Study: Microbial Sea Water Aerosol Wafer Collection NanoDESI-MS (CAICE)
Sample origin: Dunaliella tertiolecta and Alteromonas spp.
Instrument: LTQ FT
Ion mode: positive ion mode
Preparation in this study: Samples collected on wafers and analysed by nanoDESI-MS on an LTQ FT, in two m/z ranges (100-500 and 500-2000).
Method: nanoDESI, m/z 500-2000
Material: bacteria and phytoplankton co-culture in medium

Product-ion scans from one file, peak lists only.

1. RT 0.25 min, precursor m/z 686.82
287.36 60
381.18 54
421.23 262
585.55 74
599.36 68
627.56 675
628.45 61
629.51 409
641.45 234
643.73 53
667.60 414
668.54 325
669.59 999

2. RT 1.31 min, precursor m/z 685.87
413.31 63
415.41 57
428.86 61
455.78 65
463.45 96
597.68 53
598.45 326
617.18 101
626.54 109
627.68 395
628.46 109
640.62 91
667.40 999
668.51 356
669.24 137

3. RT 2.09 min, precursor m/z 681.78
597.37 136
663.35 945
664.43 999

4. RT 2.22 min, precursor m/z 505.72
381.28 70
389.36 73
405.36 68
417.33 117
429.32 114
437.30 169
443.36 62
445.35 353
446.35 167
447.33 999
448.40 291
459.46 76
460.45 75
461.32 110
486.47 285
487.37 919
488.45 310

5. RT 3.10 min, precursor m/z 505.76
243.23 41
331.18 74
371.27 69
381.19 339
389.27 87
417.32 119
421.24 128
429.37 150
437.27 87
443.36 68
445.34 296
446.33 202
447.34 999
448.37 293
459.41 45
460.37 91
461.36 97
486.45 180
487.38 812
488.46 190

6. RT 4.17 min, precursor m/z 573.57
405.37 135
485.37 265
513.45 142
514.45 114
515.47 999
516.50 216
527.45 136
528.45 135
529.40 212
554.55 143
555.45 873
556.45 221

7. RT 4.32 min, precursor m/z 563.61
389.32 62
393.27 224
394.25 308
429.32 78
447.37 104
475.32 130
487.41 151
501.45 106
503.36 250
504.46 215
505.36 999
506.42 165
544.49 228
545.41 689
546.50 64

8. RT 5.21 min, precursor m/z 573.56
405.23 209
485.46 148
505.32 80
513.41 229
515.43 999
516.41 385
527.42 224
528.45 163
529.41 213
554.50 181
555.42 862
556.45 306

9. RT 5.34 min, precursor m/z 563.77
331.23 59
389.18 101
393.24 241
394.34 285
429.41 59
463.32 71
475.41 178
487.42 198
495.28 326
501.42 134
503.38 344
504.47 300
505.38 999
506.40 266
517.59 54
518.40 70
519.41 57
544.53 249
545.40 662
546.36 194

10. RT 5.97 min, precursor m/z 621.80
545.50 66
553.14 66
559.41 143
560.41 65
561.38 303
562.41 66
563.46 502
564.46 95
602.37 107
603.34 999
604.33 249

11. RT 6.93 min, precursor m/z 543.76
375.18 53
475.37 203
483.38 358
485.39 675
497.46 427
498.41 121
499.46 686
500.41 112
525.41 999
526.42 405

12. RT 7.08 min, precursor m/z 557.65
301.31 79
331.22 180
335.18 128
371.19 651
489.36 123
497.36 231
499.40 486
511.42 249
512.37 127
513.35 350
538.41 81
539.29 999
540.37 340
541.36 144

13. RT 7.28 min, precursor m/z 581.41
331.23 298
469.32 685
512.55 52
521.37 377
523.35 395
562.40 278
563.36 999
564.41 238

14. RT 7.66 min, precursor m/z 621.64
505.41 53
533.44 148
545.32 53
553.27 97
559.42 153
560.44 161
561.40 238
562.43 218
563.45 490
564.46 94
576.45 94
602.43 200
603.39 999
604.31 251

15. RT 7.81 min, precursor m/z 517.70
349.22 860
350.14 51
429.45 102
449.23 182
457.36 208
458.32 118
459.35 999
460.40 256
473.34 212
475.32 51
498.41 209
499.40 826
500.39 344

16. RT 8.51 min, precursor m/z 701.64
613.55 146
641.64 268
642.59 396
643.59 520
644.73 41
656.41 102
657.50 119
682.68 190
683.54 999
684.51 395

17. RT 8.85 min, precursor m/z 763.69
607.34 137
608.32 43
663.26 999
664.38 251

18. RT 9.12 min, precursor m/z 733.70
547.28 121
664.36 999
665.46 57
714.54 72
715.45 192

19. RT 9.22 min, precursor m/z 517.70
349.23 870
429.33 145
449.29 240
457.31 279
458.37 95
459.38 999
460.40 282
471.45 94
472.41 150
473.35 293
498.41 223
499.37 903
500.33 314

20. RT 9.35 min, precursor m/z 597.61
409.27 84
435.16 999
436.25 247
453.25 117
509.36 151
510.37 62
537.36 63
579.36 294
580.37 96

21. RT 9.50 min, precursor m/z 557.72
371.26 455
489.40 202
497.41 149
499.34 374
511.46 214
512.41 58
513.42 258
538.46 105
539.32 999
540.39 352
541.27 105

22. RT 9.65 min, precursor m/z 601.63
415.28 416
513.46 103
541.42 216
542.41 66
543.47 999
544.46 208
555.50 239
556.45 182
557.49 129
582.50 151
583.44 853
584.51 237

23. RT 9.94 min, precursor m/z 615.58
393.32 82
527.55 149
555.42 327
556.49 192
557.50 860
558.45 146
569.45 245
570.54 151
571.45 131
597.44 999
598.48 379

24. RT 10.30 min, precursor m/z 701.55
613.55 47
641.59 468
642.55 333
643.56 609
644.54 85
682.61 279
683.53 999
684.54 253

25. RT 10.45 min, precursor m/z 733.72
547.33 142
664.40 999
665.41 160
675.45 63
714.64 58
715.36 171

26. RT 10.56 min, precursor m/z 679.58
617.45 113
618.41 61
619.32 142
621.43 186
622.41 69
660.46 200
661.33 999
662.38 225

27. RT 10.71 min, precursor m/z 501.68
333.23 260
413.32 277
441.27 172
442.27 47
443.27 620
444.36 50
455.40 303
456.32 212
457.36 634
483.34 999
484.31 242
485.18 47

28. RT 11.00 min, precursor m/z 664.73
551.24 212
552.34 102
607.25 999
608.25 392

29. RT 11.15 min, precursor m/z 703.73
517.27 51
615.64 50
642.45 52
643.46 202
644.56 344
645.49 517
646.50 126
684.59 281
685.45 999
686.64 59

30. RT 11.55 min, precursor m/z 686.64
259.09 57
361.45 57
371.36 65
375.27 55
379.13 127
441.27 59
448.18 57
463.55 62
521.09 90
535.18 70
551.27 68
597.46 260
598.59 151
599.64 81
618.18 78
618.77 133
623.50 134
625.40 136
627.37 695
627.96 139
628.63 425
629.48 197
640.73 185
641.89 325
643.48 365
667.56 999
668.53 704
669.40 900

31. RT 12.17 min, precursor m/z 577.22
489.46 108
509.22 82
516.55 90
517.35 319
518.46 194
519.41 327
532.32 57
558.45 232
559.33 999
560.40 249

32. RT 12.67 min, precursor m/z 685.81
407.27 48
464.14 121
598.32 94
618.23 92
625.45 51
627.66 354
628.55 276
667.36 999
668.30 354
669.73 49

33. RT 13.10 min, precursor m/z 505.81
243.14 42
371.33 86
381.21 362
389.31 107
403.32 43
405.36 66
417.32 165
421.27 121
429.37 167
437.28 111
445.33 292
446.32 183
447.33 999
448.35 248
459.23 104
460.41 41
461.37 113
486.42 165
487.39 686
488.37 242

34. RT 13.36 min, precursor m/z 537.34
199.09 110
271.22 195
287.19 307
425.27 796
426.28 110
449.37 109
469.37 221
476.41 67
477.33 335
478.33 174
479.29 321
491.32 149
493.41 71
518.40 477
519.31 999
520.46 216

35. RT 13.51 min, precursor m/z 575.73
319.22 106
363.22 182
407.23 176
487.40 487
488.55 40
493.28 133
507.39 124
515.49 419
516.45 376
517.45 873
518.41 195
530.37 138
531.44 372
556.60 137
557.43 999
558.42 330
559.29 393

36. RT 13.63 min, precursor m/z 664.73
551.25 204
552.35 107
607.23 999
608.18 469

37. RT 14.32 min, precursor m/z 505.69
389.32 49
405.32 47
417.35 127
429.32 107
437.32 41
443.37 81
445.33 254
446.41 202
447.32 999
448.36 247
459.40 95
460.41 43
461.33 107
486.40 190
487.37 689
488.41 219

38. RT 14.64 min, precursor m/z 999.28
335.18 326
685.52 999
686.53 294
997.77 417

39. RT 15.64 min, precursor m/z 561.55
393.29 999
394.27 70
461.41 45
473.40 96
501.36 223
502.47 230
503.43 480
515.36 76
542.50 175
543.41 588
544.32 41

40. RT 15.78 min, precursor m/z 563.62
393.23 198
394.27 311
463.41 71
475.33 279
487.42 265
495.34 521
501.32 79
502.54 135
503.34 437
504.52 388
505.44 999
506.36 200
519.32 71
544.45 284
545.42 751
546.46 242
